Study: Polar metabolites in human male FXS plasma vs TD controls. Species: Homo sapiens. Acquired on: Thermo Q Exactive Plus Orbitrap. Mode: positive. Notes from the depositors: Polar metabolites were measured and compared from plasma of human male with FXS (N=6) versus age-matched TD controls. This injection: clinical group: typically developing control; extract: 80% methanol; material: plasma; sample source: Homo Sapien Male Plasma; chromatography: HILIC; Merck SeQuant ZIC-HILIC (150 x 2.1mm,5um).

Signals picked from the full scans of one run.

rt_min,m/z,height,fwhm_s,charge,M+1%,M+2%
4.09,428.275,9.4e4,52,-,-,-
4.09,167.101,7.3e4,29,-,-,-
4.09,212.139,7.2e4,29,-,-,-
4.09,82.066,5.2e4,7,-,-,-
4.12,214.099,8.7e4,44,-,-,-
4.12,261.121,7.9e4,37,-,-,-
4.12,161.128,7.1e4,33,-,-,-
4.14,150.077,2.9e5,30,-,-,-
4.14,178.133,1.3e5,11,-,-,-
4.14,365.105,1.1e5,10,-,-,-
4.14,209.096,9.7e4,27,-,-,-
4.14,170.092,8.0e4,20,-,-,-
4.14,206.102,7.4e4,62,-,-,-
4.14,200.058,5.8e4,32,-,-,-
4.14,207.124,5.3e4,19,-,-,-
4.16,180.113,9.9e4,33,-,-,-
4.16,149.082,9.8e4,95,-,-,-
4.16,198.123,9.3e4,105,-,-,-
4.16,119.118,9.0e4,16,-,-,-
4.16,210.112,8.8e4,36,-,-,-
4.16,176.118,8.1e4,39,-,-,-
4.16,252.048,7.2e4,10,-,-,-
4.16,548.539,7.1e4,11,-,-,-
4.16,117.066,7.0e4,16,-,-,-
4.16,205.097,6.7e4,19,-,-,-
4.16,207.113,6.2e4,14,-,-,-
4.16,122.096,6.2e4,24,-,-,-
4.16,602.587,5.3e4,9,-,-,-
4.16,175.086,5.0e4,7,-,-,-
4.16,150.127,4.6e4,11,-,-,-
4.19,277.061,2.5e5,96,-,-,-
4.19,212.103,1.7e5,22,-,-,-
4.19,154.050,1.3e5,19,-,-,-
4.19,236.035,1.0e5,112,-,-,-
4.19,227.102,1.0e5,34,-,-,-
4.19,335.105,8.6e4,20,-,-,-
4.19,116.143,8.3e4,32,-,-,-
4.19,477.335,7.7e4,27,-,-,-
4.19,122.076,6.4e4,19,-,-,-
4.19,116.082,6.3e4,16,-,-,-
